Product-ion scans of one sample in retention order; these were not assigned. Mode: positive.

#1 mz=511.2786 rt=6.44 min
95.042 / 7%
109.062 / 5%
122.055 / 4%
124.050 / 19%
139.039 / 5%
142.904 / 100%
149.060 / 4%
160.918 / 8%
198.094 / 4%
509.256 / 16%

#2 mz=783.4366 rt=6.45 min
122.059 / 19%
124.050 / 34%
184.044 / 8%
325.221 / 9%
347.207 / 8%
495.261 / 15%
551.250 / 7%
551.331 / 14%
555.402 / 14%
557.416 / 100%
558.417 / 30%
607.392 / 14%
663.454 / 9%
783.437 / 10%

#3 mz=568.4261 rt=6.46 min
95.044 / 50%
107.046 / 61%
119.047 / 74%
121.063 / 53%
133.065 / 99%
145.068 / 87%
147.083 / 51%
157.071 / 100%
159.084 / 50%
165.096 / 53%
171.088 / 72%
183.087 / 51%
197.107 / 49%
444.368 / 75%

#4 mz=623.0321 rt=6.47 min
289.926 / 5%
331.942 / 9%
351.947 / 8%
393.960 / 17%
413.968 / 13%
415.963 / 12%
455.980 / 18%
475.987 / 19%
477.984 / 36%
478.982 / 5%
540.002 / 93%
541.005 / 10%
558.014 / 32%
623.032 / 100%

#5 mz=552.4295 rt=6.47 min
107.045 / 23%
119.048 / 35%
121.064 / 35%
133.065 / 29%
142.904 / 100%
145.067 / 28%
147.084 / 29%
157.069 / 47%
159.086 / 35%
161.102 / 19%
171.086 / 35%
175.120 / 22%
177.135 / 26%
187.119 / 20%

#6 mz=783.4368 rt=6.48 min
122.059 / 29%
124.049 / 42%
325.222 / 9%
347.207 / 9%
495.262 / 11%
551.328 / 17%
552.333 / 5%
555.401 / 10%
557.416 / 100%
558.417 / 32%
559.420 / 5%
607.391 / 17%
663.453 / 12%
783.440 / 12%

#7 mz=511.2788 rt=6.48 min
121.063 / 6%
123.043 / 12%
123.078 / 6%
124.048 / 22%
125.056 / 5%
135.081 / 5%
137.060 / 6%
142.904 / 100%
254.227 / 4%
509.242 / 5%

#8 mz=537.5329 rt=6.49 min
124.049 / 7%
251.029 / 6%
281.276 / 19%
282.262 / 100%
283.264 / 22%
299.289 / 9%
300.293 / 7%
307.095 / 15%
363.161 / 27%
364.167 / 6%

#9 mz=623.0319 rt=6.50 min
289.927 / 6%
331.939 / 10%
351.948 / 7%
393.961 / 19%
413.969 / 12%
415.963 / 10%
455.980 / 17%
457.978 / 5%
475.988 / 18%
477.984 / 34%
540.003 / 82%
541.007 / 9%
558.015 / 30%
623.032 / 100%

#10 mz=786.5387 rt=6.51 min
122.059 / 52%
124.049 / 100%
325.222 / 12%
495.263 / 42%
551.326 / 51%
552.329 / 22%
557.415 / 94%
558.419 / 53%
559.422 / 12%
607.388 / 42%
608.393 / 28%
663.455 / 32%
664.460 / 21%
783.440 / 14%

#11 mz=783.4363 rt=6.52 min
122.059 / 32%
124.050 / 56%
184.045 / 7%
325.219 / 8%
495.259 / 18%
551.246 / 8%
551.326 / 27%
555.400 / 11%
557.415 / 100%
558.420 / 33%
559.421 / 9%
607.390 / 21%
663.460 / 14%
783.434 / 13%

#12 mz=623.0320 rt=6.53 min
289.925 / 7%
331.941 / 10%
351.949 / 7%
393.960 / 18%
413.967 / 11%
415.963 / 10%
455.982 / 17%
457.975 / 6%
475.988 / 19%
477.984 / 31%
540.003 / 89%
541.008 / 11%
558.014 / 28%
623.032 / 100%

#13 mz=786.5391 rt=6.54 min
122.059 / 42%
124.050 / 100%
325.222 / 9%
495.260 / 26%
496.269 / 10%
551.326 / 53%
552.331 / 15%
557.417 / 100%
558.420 / 57%
559.423 / 9%
607.390 / 46%
608.392 / 19%
663.451 / 31%
664.456 / 13%

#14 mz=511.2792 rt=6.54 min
95.042 / 6%
109.062 / 10%
113.020 / 5%
123.042 / 8%
124.049 / 18%
125.053 / 8%
133.065 / 6%
137.063 / 7%
142.905 / 100%
144.902 / 5%
147.049 / 5%
169.057 / 5%
508.261 / 5%
509.252 / 7%

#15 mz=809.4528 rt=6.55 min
184.047 / 9%
347.206 / 8%
351.240 / 6%
581.414 / 5%
582.419 / 4%
583.431 / 100%
584.436 / 39%
585.443 / 10%
806.422 / 5%
807.421 / 5%
809.451 / 17%

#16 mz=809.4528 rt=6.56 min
184.045 / 12%
583.432 / 100%
584.437 / 39%
585.441 / 7%
806.418 / 6%
809.452 / 16%

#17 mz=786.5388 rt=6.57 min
122.059 / 49%
124.050 / 100%
325.218 / 7%
495.262 / 35%
496.264 / 12%
551.326 / 51%
552.328 / 21%
557.416 / 66%
558.419 / 32%
559.424 / 6%
607.391 / 47%
608.393 / 18%
663.457 / 33%
664.461 / 17%

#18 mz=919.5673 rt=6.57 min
571.253 / 17%
581.237 / 54%
582.243 / 15%
599.247 / 100%
600.254 / 34%
639.285 / 10%
640.289 / 9%
641.266 / 15%
859.546 / 52%
860.551 / 31%
861.550 / 13%
877.553 / 48%
878.557 / 35%
879.556 / 11%

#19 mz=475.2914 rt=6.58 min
113.020 / 6%
121.062 / 6%
122.060 / 5%
123.041 / 5%
124.050 / 5%
135.043 / 5%
137.064 / 5%
251.026 / 100%
252.029 / 20%
307.094 / 87%
308.100 / 13%
363.160 / 66%
364.166 / 17%
473.338 / 12%

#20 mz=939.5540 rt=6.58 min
527.197 / 5%
555.184 / 7%
556.185 / 7%
574.244 / 9%
601.229 / 100%
602.235 / 57%
603.229 / 24%
622.026 / 7%
629.224 / 16%
630.231 / 7%
660.245 / 14%
661.254 / 11%
662.253 / 7%
880.542 / 5%

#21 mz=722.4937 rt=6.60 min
439.196 / 15%
440.199 / 5%
495.262 / 82%
496.265 / 27%
551.326 / 100%
552.330 / 34%
553.331 / 7%
607.391 / 88%
608.394 / 34%
609.398 / 7%
663.454 / 51%
664.459 / 24%
665.466 / 5%
685.439 / 10%

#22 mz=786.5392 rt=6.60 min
122.059 / 41%
124.050 / 100%
125.053 / 8%
439.195 / 5%
495.261 / 33%
496.265 / 11%
551.326 / 47%
552.329 / 20%
557.414 / 12%
558.423 / 5%
607.391 / 44%
608.395 / 20%
663.456 / 29%
664.458 / 14%

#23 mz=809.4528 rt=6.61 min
144.014 / 6%
184.046 / 7%
583.432 / 100%
584.436 / 40%
585.440 / 8%
806.424 / 5%
809.450 / 15%

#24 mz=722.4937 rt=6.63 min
439.196 / 16%
495.261 / 84%
496.265 / 26%
497.267 / 5%
551.326 / 100%
552.330 / 36%
553.333 / 7%
607.391 / 88%
608.394 / 36%
609.397 / 7%
663.456 / 55%
664.459 / 26%
665.461 / 6%
685.438 / 11%

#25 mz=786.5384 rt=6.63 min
122.059 / 37%
124.050 / 100%
125.053 / 7%
439.197 / 6%
495.262 / 37%
496.266 / 11%
551.326 / 48%
552.329 / 17%
607.391 / 45%
608.395 / 18%
663.454 / 27%
664.459 / 13%

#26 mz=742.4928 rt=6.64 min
80.003 / 25%
83.015 / 6%
439.196 / 15%
495.261 / 96%
496.264 / 33%
497.266 / 6%
551.327 / 100%
552.329 / 36%
553.331 / 7%
607.391 / 90%
608.395 / 36%
609.395 / 10%
663.456 / 45%
664.457 / 19%

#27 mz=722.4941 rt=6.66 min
439.196 / 17%
495.261 / 93%
496.265 / 28%
497.267 / 5%
551.326 / 100%
552.329 / 35%
553.334 / 7%
607.391 / 85%
608.394 / 35%
609.397 / 7%
663.455 / 49%
664.458 / 23%
665.461 / 6%
685.436 / 11%

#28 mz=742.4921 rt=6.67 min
80.004 / 27%
439.197 / 18%
495.261 / 94%
496.265 / 28%
497.269 / 7%
551.326 / 100%
552.330 / 39%
553.336 / 8%
607.391 / 89%
608.393 / 31%
609.396 / 8%
663.455 / 48%
664.460 / 23%
665.460 / 6%

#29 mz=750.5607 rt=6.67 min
86.052 / 10%
88.068 / 84%
90.049 / 7%
184.046 / 100%
439.199 / 11%
495.261 / 38%
496.263 / 22%
551.328 / 43%
552.334 / 28%
607.388 / 34%
608.396 / 22%
663.457 / 23%
664.457 / 18%
665.469 / 6%

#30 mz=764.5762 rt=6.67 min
100.035 / 9%
102.086 / 100%
184.046 / 7%
439.198 / 16%
495.261 / 60%
496.263 / 21%
551.327 / 70%
552.328 / 29%
553.328 / 5%
607.389 / 56%
608.392 / 29%
609.397 / 6%
663.455 / 36%
664.457 / 18%

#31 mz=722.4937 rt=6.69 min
439.196 / 16%
495.261 / 89%
496.264 / 27%
497.269 / 5%
551.326 / 100%
552.329 / 36%
553.334 / 7%
607.390 / 84%
608.394 / 36%
609.397 / 7%
663.455 / 46%
664.459 / 22%
665.463 / 5%
685.437 / 9%

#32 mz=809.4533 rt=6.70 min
144.015 / 5%
184.046 / 10%
353.255 / 5%
583.432 / 100%
584.436 / 36%
585.444 / 8%
806.422 / 4%
807.426 / 6%
809.453 / 19%

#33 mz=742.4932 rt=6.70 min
80.003 / 36%
81.004 / 4%
83.016 / 4%
439.196 / 21%
495.261 / 100%
496.263 / 30%
551.329 / 100%
552.331 / 35%
553.332 / 9%
607.392 / 79%
608.394 / 31%
609.398 / 7%
663.459 / 50%
664.460 / 19%

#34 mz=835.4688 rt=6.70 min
173.048 / 4%
325.214 / 7%
399.242 / 16%
551.244 / 4%
609.449 / 100%
610.453 / 38%
611.454 / 8%
832.441 / 10%
833.441 / 6%
835.469 / 13%

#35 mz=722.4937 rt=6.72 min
439.196 / 16%
440.199 / 5%
495.261 / 85%
496.264 / 27%
551.326 / 100%
552.330 / 35%
553.335 / 6%
607.391 / 79%
608.394 / 36%
609.398 / 6%
663.454 / 45%
664.457 / 20%
665.461 / 6%
685.436 / 8%

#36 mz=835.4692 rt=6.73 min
173.048 / 5%
184.046 / 4%
285.226 / 5%
325.214 / 4%
399.242 / 10%
609.449 / 100%
610.452 / 46%
611.458 / 11%
832.438 / 9%
835.470 / 11%

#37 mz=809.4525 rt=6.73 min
144.013 / 5%
146.120 / 5%
184.046 / 8%
185.048 / 5%
345.190 / 4%
353.254 / 5%
579.279 / 6%
583.431 / 100%
584.437 / 37%
585.443 / 14%
807.436 / 9%
809.455 / 14%

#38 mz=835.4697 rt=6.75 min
325.209 / 8%
399.242 / 11%
551.246 / 5%
609.449 / 100%
610.453 / 41%
611.456 / 9%
831.443 / 6%
832.437 / 11%
833.448 / 6%
835.467 / 8%

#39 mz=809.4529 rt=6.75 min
184.044 / 9%
285.221 / 5%
345.191 / 7%
353.253 / 4%
579.283 / 4%
583.432 / 100%
584.434 / 41%
585.439 / 10%
587.466 / 5%
608.389 / 4%
807.435 / 18%
809.449 / 17%

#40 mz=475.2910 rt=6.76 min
115.035 / 6%
123.040 / 5%
124.047 / 9%
147.082 / 8%
201.104 / 5%
251.026 / 100%
252.031 / 8%
307.094 / 84%
308.095 / 13%
309.105 / 5%
363.160 / 68%
364.163 / 25%
419.224 / 9%
473.335 / 11%

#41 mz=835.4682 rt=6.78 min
173.048 / 5%
325.211 / 4%
399.244 / 12%
551.246 / 5%
609.448 / 100%
610.453 / 40%
611.456 / 7%
625.263 / 5%
832.442 / 8%
833.445 / 4%
835.469 / 13%

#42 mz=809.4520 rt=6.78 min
146.119 / 4%
184.045 / 11%
285.225 / 5%
345.190 / 5%
353.250 / 5%
579.223 / 5%
583.432 / 100%
584.435 / 32%
585.445 / 17%
806.425 / 5%
807.434 / 19%
809.448 / 19%

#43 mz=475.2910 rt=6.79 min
97.023 / 5%
121.061 / 4%
123.044 / 8%
135.046 / 5%
149.062 / 5%
251.026 / 100%
252.030 / 6%
307.092 / 95%
308.093 / 10%
363.160 / 67%
364.164 / 23%
419.221 / 5%
473.333 / 15%

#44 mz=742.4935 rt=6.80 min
80.004 / 29%
239.066 / 7%
439.197 / 12%
440.192 / 6%
495.263 / 100%
496.264 / 27%
497.270 / 8%
551.327 / 90%
552.326 / 39%
553.338 / 10%
607.393 / 70%
608.390 / 26%
663.455 / 30%
664.458 / 17%

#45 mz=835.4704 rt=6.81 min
285.225 / 5%
325.219 / 6%
399.241 / 13%
609.449 / 100%
610.452 / 43%
611.455 / 10%
625.269 / 5%
832.437 / 8%
833.451 / 10%
835.463 / 10%

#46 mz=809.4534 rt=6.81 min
144.012 / 6%
184.044 / 14%
285.223 / 6%
345.194 / 6%
353.254 / 8%
555.219 / 9%
579.215 / 5%
583.433 / 100%
584.435 / 42%
585.448 / 32%
586.445 / 6%
587.461 / 5%
807.435 / 55%
809.449 / 38%

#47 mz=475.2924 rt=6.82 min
105.028 / 5%
119.047 / 5%
123.078 / 5%
124.049 / 12%
130.127 / 4%
169.057 / 5%
251.027 / 92%
252.029 / 12%
307.094 / 100%
308.100 / 10%
363.159 / 84%
364.161 / 18%
473.334 / 17%

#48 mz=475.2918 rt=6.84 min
123.044 / 15%
124.048 / 5%
251.026 / 64%
252.029 / 17%
307.093 / 100%
308.096 / 10%
363.160 / 54%
364.163 / 19%
473.337 / 7%

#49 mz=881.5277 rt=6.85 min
217.079 / 35%
531.231 / 18%
549.243 / 12%
559.221 / 12%
589.239 / 20%
591.258 / 100%
592.263 / 19%
603.279 / 17%
604.280 / 11%
607.256 / 13%
608.259 / 24%
609.269 / 64%
610.269 / 17%
864.545 / 10%

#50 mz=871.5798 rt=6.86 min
165.084 / 6%
207.099 / 30%
267.190 / 6%
285.222 / 27%
286.227 / 6%
392.995 / 6%
511.259 / 8%
533.252 / 12%
592.271 / 24%
593.275 / 100%
594.278 / 30%
595.273 / 7%
869.489 / 7%
871.585 / 27%

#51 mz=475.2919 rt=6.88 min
99.001 / 5%
109.059 / 5%
124.049 / 9%
137.022 / 6%
251.026 / 100%
252.030 / 9%
253.032 / 5%
307.093 / 78%
308.097 / 17%
363.160 / 73%
364.163 / 12%
381.181 / 5%
473.254 / 5%
473.331 / 7%

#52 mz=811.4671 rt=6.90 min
248.987 / 5%
285.222 / 5%
341.038 / 5%
349.223 / 8%
351.240 / 11%
353.252 / 6%
583.433 / 75%
584.436 / 25%
585.449 / 100%
586.449 / 37%
807.433 / 7%
808.433 / 18%
809.448 / 33%
811.465 / 19%

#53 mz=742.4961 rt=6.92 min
80.003 / 47%
83.016 / 8%
149.062 / 7%
439.198 / 15%
495.261 / 69%
496.266 / 23%
497.265 / 8%
551.330 / 95%
552.333 / 20%
607.392 / 100%
608.394 / 34%
663.450 / 54%
664.469 / 18%
665.464 / 11%

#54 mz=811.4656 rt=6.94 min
341.041 / 5%
345.191 / 5%
351.237 / 7%
353.250 / 8%
577.262 / 5%
583.433 / 59%
584.433 / 22%
585.447 / 100%
586.450 / 33%
587.450 / 6%
807.432 / 5%
808.437 / 18%
809.448 / 25%
811.465 / 13%

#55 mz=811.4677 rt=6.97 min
347.200 / 5%
349.223 / 7%
353.253 / 9%
551.247 / 4%
579.283 / 5%
583.431 / 42%
584.438 / 16%
585.447 / 100%
586.453 / 39%
587.458 / 5%
808.438 / 15%
809.442 / 19%
811.473 / 17%

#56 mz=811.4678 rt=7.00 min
325.221 / 5%
347.205 / 6%
353.252 / 7%
579.276 / 4%
583.430 / 35%
584.439 / 22%
585.448 / 100%
586.449 / 31%
587.460 / 8%
808.436 / 16%
809.446 / 20%
811.467 / 19%

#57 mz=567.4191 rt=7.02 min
119.048 / 20%
123.080 / 19%
135.046 / 16%
147.084 / 15%
157.069 / 16%
159.083 / 19%
165.097 / 41%
191.117 / 21%
205.134 / 100%
271.188 / 19%
282.259 / 29%
310.294 / 37%
475.351 / 33%
567.421 / 35%

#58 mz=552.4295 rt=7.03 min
119.048 / 34%
121.064 / 32%
133.066 / 25%
135.045 / 20%
145.067 / 30%
147.083 / 25%
157.069 / 30%
159.085 / 21%
171.087 / 25%
191.117 / 25%
205.134 / 100%
336.233 / 28%
459.357 / 43%
472.364 / 32%

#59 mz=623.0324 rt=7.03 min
205.135 / 8%
331.940 / 9%
351.947 / 9%
393.962 / 19%
413.968 / 12%
415.964 / 12%
455.980 / 17%
457.977 / 6%
475.987 / 17%
477.985 / 33%
540.003 / 95%
541.006 / 11%
558.013 / 32%
623.031 / 100%

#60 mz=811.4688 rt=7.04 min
349.222 / 4%
351.240 / 5%
353.253 / 7%
583.432 / 34%
584.436 / 19%
585.448 / 100%
586.449 / 33%
587.456 / 6%
807.435 / 5%
808.443 / 15%
809.446 / 18%
811.466 / 14%

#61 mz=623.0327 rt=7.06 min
287.930 / 7%
331.940 / 12%
351.947 / 9%
393.961 / 20%
413.966 / 11%
415.963 / 15%
455.980 / 14%
457.978 / 6%
475.989 / 24%
477.983 / 34%
540.003 / 92%
541.006 / 12%
558.015 / 34%
623.032 / 100%

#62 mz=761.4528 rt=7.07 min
102.086 / 11%
325.222 / 19%
326.227 / 4%
495.262 / 6%
535.431 / 100%
536.435 / 32%
537.437 / 8%
551.253 / 10%
551.328 / 7%
607.391 / 8%
758.628 / 4%
761.450 / 14%

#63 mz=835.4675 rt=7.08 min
173.050 / 12%
285.224 / 29%
392.993 / 8%
399.243 / 17%
577.204 / 11%
583.185 / 14%
583.261 / 10%
609.448 / 100%
610.455 / 34%
611.463 / 37%
612.467 / 8%
832.432 / 13%
833.457 / 84%
835.457 / 28%

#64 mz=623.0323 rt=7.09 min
289.925 / 7%
331.939 / 11%
351.948 / 9%
393.961 / 22%
413.968 / 13%
415.964 / 14%
455.980 / 21%
457.978 / 7%
475.988 / 17%
477.983 / 41%
540.003 / 99%
541.008 / 12%
558.015 / 33%
623.032 / 100%

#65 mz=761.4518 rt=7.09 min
102.087 / 10%
248.984 / 4%
285.225 / 4%
325.222 / 17%
535.430 / 100%
536.433 / 33%
537.435 / 7%
551.244 / 9%
551.326 / 6%
607.395 / 6%
663.451 / 5%
758.625 / 4%
761.452 / 14%

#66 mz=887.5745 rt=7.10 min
515.240 / 23%
516.246 / 7%
549.250 / 10%
575.265 / 62%
576.270 / 19%
577.274 / 7%
592.269 / 6%
593.279 / 9%
608.259 / 7%
609.271 / 24%
610.277 / 12%
869.564 / 8%
885.568 / 6%
887.577 / 100%

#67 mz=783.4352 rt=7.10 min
122.059 / 100%
123.060 / 9%
124.050 / 79%
495.261 / 27%
551.327 / 42%
555.218 / 15%
557.413 / 18%
559.431 / 57%
560.434 / 17%
607.391 / 31%
608.392 / 9%
663.455 / 25%
781.421 / 11%
783.434 / 74%

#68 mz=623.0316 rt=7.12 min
289.926 / 6%
331.939 / 10%
351.948 / 7%
393.962 / 17%
413.967 / 14%
415.963 / 8%
455.981 / 18%
457.977 / 6%
475.988 / 24%
477.985 / 30%
540.003 / 91%
541.005 / 13%
558.014 / 35%
623.031 / 100%

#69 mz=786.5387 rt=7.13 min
122.059 / 87%
124.050 / 100%
495.261 / 33%
496.264 / 12%
551.326 / 44%
552.326 / 18%
555.217 / 17%
559.433 / 45%
560.434 / 24%
607.388 / 37%
608.396 / 18%
663.454 / 26%
783.432 / 62%
784.437 / 28%

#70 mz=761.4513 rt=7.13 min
102.087 / 4%
325.220 / 14%
535.430 / 100%
536.433 / 31%
537.433 / 8%
551.246 / 10%
758.623 / 5%
761.448 / 9%

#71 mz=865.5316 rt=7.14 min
533.251 / 47%
534.255 / 17%
592.268 / 43%
593.273 / 100%
594.277 / 41%
595.283 / 8%
865.533 / 81%

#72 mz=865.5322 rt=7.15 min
533.252 / 46%
534.255 / 16%
592.267 / 42%
593.275 / 100%
594.277 / 36%
595.282 / 9%
865.532 / 83%

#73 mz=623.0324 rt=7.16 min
287.931 / 5%
331.939 / 11%
351.947 / 8%
393.960 / 20%
413.967 / 13%
415.964 / 11%
455.981 / 17%
457.979 / 6%
475.988 / 21%
477.985 / 30%
540.004 / 96%
541.007 / 9%
558.015 / 31%
623.032 / 100%

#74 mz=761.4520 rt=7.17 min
102.086 / 6%
325.220 / 17%
535.430 / 100%
536.434 / 34%
537.435 / 6%
551.250 / 9%
761.454 / 12%

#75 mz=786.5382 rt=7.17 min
122.059 / 82%
124.050 / 100%
495.261 / 37%
496.265 / 14%
551.329 / 48%
552.327 / 16%
555.219 / 17%
559.433 / 37%
560.437 / 17%
607.391 / 51%
608.396 / 24%
663.454 / 32%
783.435 / 87%
784.437 / 38%

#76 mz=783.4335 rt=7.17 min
122.059 / 71%
124.049 / 56%
495.261 / 26%
551.326 / 34%
555.218 / 29%
556.227 / 8%
557.414 / 8%
559.430 / 31%
560.434 / 12%
607.391 / 24%
608.392 / 8%
663.453 / 22%
781.424 / 12%
783.435 / 100%

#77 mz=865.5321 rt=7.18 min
531.237 / 20%
532.240 / 10%
533.251 / 44%
534.255 / 13%
535.254 / 5%
590.251 / 12%
591.260 / 29%
592.266 / 40%
593.274 / 100%
594.277 / 33%
595.281 / 7%
863.516 / 18%
865.532 / 76%

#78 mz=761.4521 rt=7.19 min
102.087 / 6%
325.221 / 18%
326.225 / 5%
535.431 / 100%
536.435 / 35%
537.436 / 5%
551.249 / 9%
758.623 / 5%
761.451 / 14%

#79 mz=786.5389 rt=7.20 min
122.059 / 87%
124.050 / 100%
495.260 / 33%
551.326 / 53%
552.329 / 17%
555.219 / 21%
559.432 / 34%
560.433 / 13%
607.391 / 53%
608.393 / 21%
663.456 / 26%
664.453 / 21%
783.435 / 75%
784.440 / 33%

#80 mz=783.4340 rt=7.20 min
122.059 / 83%
123.062 / 8%
124.050 / 86%
439.195 / 8%
495.260 / 37%
551.326 / 38%
552.330 / 13%
555.221 / 30%
559.434 / 31%
607.391 / 29%
608.391 / 10%
663.451 / 19%
781.427 / 10%
783.435 / 100%

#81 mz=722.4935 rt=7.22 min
439.195 / 18%
495.261 / 93%
496.264 / 29%
497.269 / 6%
551.326 / 100%
552.329 / 33%
553.334 / 8%
607.391 / 80%
608.395 / 28%
609.394 / 6%
663.455 / 39%
664.459 / 18%
665.459 / 4%
685.439 / 9%

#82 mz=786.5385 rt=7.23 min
122.059 / 76%
124.050 / 100%
495.261 / 40%
496.267 / 12%
551.328 / 44%
552.327 / 15%
555.221 / 21%
559.431 / 25%
607.391 / 48%
608.395 / 18%
663.455 / 30%
664.454 / 17%
783.433 / 66%
784.442 / 35%

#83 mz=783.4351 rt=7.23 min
122.059 / 72%
124.050 / 71%
184.046 / 12%
495.261 / 24%
551.326 / 33%
552.330 / 14%
555.218 / 24%
559.432 / 24%
560.439 / 8%
607.392 / 32%
608.393 / 8%
663.455 / 19%
781.417 / 9%
783.434 / 100%

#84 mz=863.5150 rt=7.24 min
124.049 / 19%
285.224 / 13%
531.233 / 59%
532.238 / 12%
533.248 / 30%
590.253 / 41%
591.259 / 100%
592.264 / 41%
593.278 / 36%
594.281 / 18%
635.467 / 23%
636.468 / 13%
637.478 / 15%
863.511 / 43%

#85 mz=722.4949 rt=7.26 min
439.196 / 15%
495.260 / 86%
496.265 / 32%
551.327 / 100%
552.331 / 39%
553.333 / 6%
607.390 / 92%
608.395 / 35%
609.397 / 10%
663.456 / 45%
664.457 / 17%
665.463 / 4%
685.436 / 13%

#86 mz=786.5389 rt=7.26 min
122.059 / 84%
124.050 / 100%
495.261 / 39%
496.267 / 9%
551.328 / 51%
552.327 / 19%
555.217 / 21%
559.431 / 23%
607.391 / 52%
608.395 / 20%
663.456 / 32%
664.457 / 15%
783.434 / 71%
784.437 / 35%

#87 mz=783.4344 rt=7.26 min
118.084 / 8%
122.059 / 91%
124.050 / 72%
495.265 / 33%
551.327 / 40%
552.325 / 9%
555.220 / 28%
559.435 / 18%
607.391 / 39%
608.391 / 7%
663.454 / 19%
664.460 / 9%
781.422 / 8%
783.433 / 100%

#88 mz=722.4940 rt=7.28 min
439.197 / 19%
440.198 / 5%
495.261 / 92%
496.264 / 29%
497.268 / 5%
551.325 / 100%
552.330 / 41%
553.334 / 7%
607.391 / 84%
608.395 / 34%
609.392 / 6%
663.455 / 49%
664.459 / 22%
685.437 / 10%

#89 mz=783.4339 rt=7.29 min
122.059 / 67%
124.050 / 75%
495.260 / 33%
551.326 / 37%
552.328 / 9%
555.218 / 25%
559.434 / 14%
561.452 / 10%
607.389 / 35%
608.393 / 12%
663.456 / 26%
664.456 / 10%
781.420 / 9%
783.435 / 100%

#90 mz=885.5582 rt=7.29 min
102.086 / 2%
533.256 / 2%
549.247 / 2%
592.269 / 7%
593.273 / 17%
594.282 / 3%
608.259 / 3%
609.266 / 5%
610.274 / 3%
661.491 / 3%
825.545 / 5%
826.527 / 2%
883.479 / 2%
885.561 / 100%

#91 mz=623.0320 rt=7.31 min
289.927 / 5%
331.940 / 11%
351.948 / 7%
353.943 / 5%
393.961 / 19%
413.968 / 11%
415.964 / 13%
455.981 / 18%
475.987 / 17%
477.984 / 30%
540.002 / 94%
541.004 / 10%
558.013 / 30%
623.032 / 100%

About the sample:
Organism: Pseudo-nitzschia multistriata
Mass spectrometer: impact HD
Study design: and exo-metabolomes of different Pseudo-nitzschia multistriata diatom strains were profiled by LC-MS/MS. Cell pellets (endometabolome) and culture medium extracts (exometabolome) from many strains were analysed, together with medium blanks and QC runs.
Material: cells (endometabolome)
Project: Pseudo-nitzschia multistriata
Keywords: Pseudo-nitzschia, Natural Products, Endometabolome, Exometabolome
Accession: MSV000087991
